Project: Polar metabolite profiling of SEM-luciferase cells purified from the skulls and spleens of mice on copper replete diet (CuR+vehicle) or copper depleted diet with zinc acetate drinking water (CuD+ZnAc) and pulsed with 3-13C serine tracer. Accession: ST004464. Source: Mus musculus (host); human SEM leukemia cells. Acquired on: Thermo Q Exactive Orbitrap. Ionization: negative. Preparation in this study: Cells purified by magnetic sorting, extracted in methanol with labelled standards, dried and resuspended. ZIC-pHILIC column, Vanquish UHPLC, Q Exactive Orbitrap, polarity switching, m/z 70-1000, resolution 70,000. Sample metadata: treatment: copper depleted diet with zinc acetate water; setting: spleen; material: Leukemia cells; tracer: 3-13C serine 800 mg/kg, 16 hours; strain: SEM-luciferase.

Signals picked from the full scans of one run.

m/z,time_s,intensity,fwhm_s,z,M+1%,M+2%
193.036,556,8.4e5,49,-,-,-
311.063,556,4.8e5,29,-,-,-
283.008,556,3.9e5,22,-,-,-
232.946,556,2.6e5,6,-,-,-
273.977,556,2.5e5,7,-,-,-
156.013,556,2.1e5,9,-,-,-
153.031,556,2.1e5,13,-,-,-
265.057,557,2.3e6,16,1,14,-
175.033,557,1.6e6,27,-,-,-
347.004,557,1.5e6,13,-,-,-
323.030,557,1.3e6,13,-,-,-
197.997,557,9.2e5,27,-,-,-
207.051,557,6.2e5,40,-,-,-
172.998,557,4.9e5,12,-,-,-
175.088,557,4.9e5,14,-,-,-
191.057,557,3.4e5,13,-,-,-
164.057,558,1.8e6,25,-,-,-
175.051,558,2.2e5,10,-,-,-
391.089,559,6.9e5,21,-,-,-
205.000,559,3.5e5,51,-,-,-
71.014,560,3.1e6,8,-,-,-
363.038,560,1.2e6,39,-,-,-
427.027,560,1.1e6,14,1,36,-
129.014,560,9.5e5,8,-,-,-
362.043,560,6.5e5,21,-,-,-
320.063,560,5.6e5,28,-,-,-
168.955,560,5.1e5,28,-,-,-
426.008,560,4.9e5,17,-,-,-
344.033,560,4.3e5,20,-,-,-
185.004,560,4.2e5,18,-,-,-
199.171,560,4.0e5,44,-,-,-
190.948,560,3.5e5,22,-,-,-
408.061,560,3.0e5,15,-,-,-
216.020,560,2.9e5,17,-,-,-
346.048,560,2.9e5,20,-,-,-
86.001,561,6.9e5,25,-,-,-
129.024,561,6.9e5,13,-,-,-
233.007,561,3.9e5,20,-,-,-
147.078,561,3.6e5,22,-,-,-
124.023,561,2.7e5,5,-,-,-
275.041,563,1.3e6,41,-,-,-
73.030,563,1.2e6,29,-,-,-
129.025,563,1.1e6,16,-,-,-
147.036,563,1.1e6,17,-,-,-
191.013,563,1.1e6,22,-,-,-
136.041,563,8.6e5,196,-,-,-
142.981,563,8.0e5,84,-,-,-
637.051,563,5.7e5,13,-,-,-
387.069,563,5.5e5,12,-,-,-
317.050,563,5.2e5,18,-,-,-
436.055,563,3.7e5,22,-,-,-
587.997,563,3.5e5,27,-,-,-
359.063,563,3.0e5,16,-,-,-
143.035,563,2.0e5,10,-,-,-
405.030,564,3.0e6,22,-,-,-
343.029,564,2.8e6,20,-,-,-
149.034,564,1.8e6,24,-,-,-
191.029,564,1.4e6,21,-,-,-
147.024,564,1.2e6,16,-,-,-
129.015,564,1.1e6,24,-,-,-
211.035,564,8.4e5,21,-,-,-
299.039,564,8.2e5,22,-,-,-
502.981,564,8.0e5,20,-,-,-
263.018,564,7.1e5,18,-,-,-
301.019,564,6.3e5,23,-,-,-
601.072,564,6.1e5,15,-,-,-
421.004,564,5.9e5,22,-,-,-
421.074,564,4.6e5,18,-,-,-
109.041,564,4.3e5,182,-,-,-
151.001,564,4.3e5,27,-,-,-
294.180,564,4.1e5,10,-,-,-
619.041,564,4.0e5,20,-,-,-
199.025,564,3.3e5,8,-,-,-
91.717,564,3.1e5,39,-,-,-
167.045,564,2.9e5,10,-,-,-
157.051,564,2.6e5,7,-,-,-
583.026,564,2.2e5,9,-,-,-
302.534,565,2.4e6,14,-,-,-
119.035,565,2.2e6,31,-,-,-
130.999,565,2.1e6,25,-,-,-
441.051,565,2.0e6,20,1,20,-
361.040,565,1.6e6,22,-,-,-
131.024,565,1.6e6,27,-,-,-
346.057,565,1.0e6,18,-,-,-
145.051,565,5.2e5,61,-,-,-
439.014,565,5.1e5,20,-,-,-
246.043,565,4.1e5,29,-,-,-
517.212,565,3.7e5,22,-,-,-
541.087,565,3.1e5,23,-,-,-
198.004,565,3.0e5,24,-,-,-
146.976,565,2.7e5,8,-,-,-
379.051,565,2.6e5,21,-,-,-
100.012,566,7.6e5,23,-,-,-
617.033,566,4.7e5,12,-,-,-
298.157,566,3.7e5,18,-,-,-
146.982,566,3.2e5,25,-,-,-
273.038,566,3.1e5,10,-,-,-
96.993,566,2.5e5,10,-,-,-
352.973,566,2.2e5,10,-,-,-
90.028,566,1.8e5,8,-,-,-
425.004,567,2.9e6,20,-,-,-
281.028,567,2.0e6,20,-,-,-
166.044,567,1.2e6,22,-,-,-
586.994,567,1.2e6,27,-,-,-
365.054,567,8.2e5,29,-,-,-
208.047,567,8.0e5,14,-,-,-
361.019,567,6.2e5,10,-,-,-
599.020,567,6.0e5,13,-,-,-
520.992,567,4.4e5,15,-,-,-
293.013,567,3.8e5,23,-,-,-
608.081,567,3.4e5,13,-,-,-
214.985,567,3.1e5,23,-,-,-
269.213,567,3.1e5,72,-,-,-
173.027,567,2.9e5,22,-,-,-
91.717,567,2.5e5,9,-,-,-
402.062,568,3.4e6,20,1,37,-
210.034,568,2.9e6,23,-,-,-
217.017,568,9.9e5,27,-,-,-
337.042,568,7.0e5,33,-,-,-
487.021,568,6.5e5,22,-,-,-
116.036,568,5.7e5,35,-,-,-
294.994,568,4.6e5,39,-,-,-
583.062,568,4.5e5,20,-,-,-
113.005,568,3.1e5,20,-,-,-
306.969,568,2.9e5,13,-,-,-
366.991,568,2.8e5,17,-,-,-
364.057,568,2.7e5,12,-,-,-
381.105,568,2.5e5,7,-,-,-
251.018,570,1.2e6,21,-,-,-
443.015,570,1.1e6,21,-,-,-
381.049,570,7.2e5,31,-,-,-
183.007,570,7.1e5,28,-,-,-
613.143,570,4.2e5,13,-,-,-
410.961,570,3.5e5,22,-,-,-
144.002,570,3.4e5,18,-,-,-
481.040,570,3.2e5,15,-,-,-
346.025,570,3.0e5,21,-,-,-
333.019,570,2.7e5,19,-,-,-
127.040,570,2.1e5,8,-,-,-
129.025,571,9.4e5,13,-,-,-
114.020,571,5.0e5,36,-,-,-
359.004,571,4.7e5,16,-,-,-
283.068,571,2.8e5,21,-,-,-
337.332,571,2.6e5,31,-,-,-
377.017,572,5.8e5,29,-,-,-
96.978,572,5.5e5,73,-,-,-
422.076,572,4.7e5,18,-,-,-
164.981,572,4.3e5,28,-,-,-
559.098,572,3.6e5,15,-,-,-
495.081,572,3.4e5,24,-,-,-
201.004,573,2.2e6,23,1,9,-
243.028,573,4.9e5,14,-,-,-
231.051,573,4.9e5,20,-,-,-
172.026,573,4.3e5,30,-,-,-
304.990,573,3.0e5,13,-,-,-
164.036,573,2.5e5,57,-,-,-
110.025,574,1.7e6,184,-,-,-
191.030,574,8.8e5,15,-,-,-
192.973,574,2.4e5,9,-,-,-
523.075,575,5.9e5,14,-,-,-
338.074,575,3.7e5,8,-,-,-
351.058,575,3.6e5,14,-,-,-
247.031,575,3.3e5,9,-,-,-
147.021,575,2.9e5,12,-,-,-
163.076,575,2.0e5,13,-,-,-
539.068,576,8.3e5,12,-,-,-
440.999,576,5.8e5,13,-,-,-
294.084,576,4.1e5,36,-,-,-
479.086,576,3.9e5,21,-,-,-
343.078,576,2.7e5,12,-,-,-
144.997,576,2.0e5,15,-,-,-
396.971,578,5.1e5,21,-,-,-
85.004,578,4.8e5,9,-,-,-
200.021,578,4.4e5,35,-,-,-
292.021,578,2.7e5,10,-,-,-
199.025,578,2.2e5,9,-,-,-
194.046,578,2.2e5,17,-,-,-
354.022,578,2.1e5,12,-,-,-
128.010,578,2.1e5,38,-,-,-
531.084,578,2.0e5,7,-,-,-
399.043,579,1.8e6,16,-,-,-
421.025,579,1.1e6,13,-,-,-
251.041,579,4.3e5,18,-,-,-
140.983,579,4.2e5,29,-,-,-
557.080,579,4.0e5,13,-,-,-
228.997,580,3.1e6,15,-,-,-
424.043,580,2.2e6,28,-,-,-
100.041,580,1.5e6,44,-,-,-
424.027,580,1.2e6,22,-,-,-
381.982,580,6.2e5,14,-,-,-
76.012,580,4.5e5,16,-,-,-
555.064,580,4.1e5,12,-,-,-
124.008,580,3.8e5,8,-,-,-
338.027,580,3.7e5,8,-,-,-
570.999,580,3.6e5,12,-,-,-
394.993,580,3.5e5,44,-,-,-
247.968,580,3.3e5,17,-,-,-
439.036,580,3.0e5,15,-,-,-
189.041,580,2.8e5,59,-,-,-
294.180,580,2.7e5,48,-,-,-
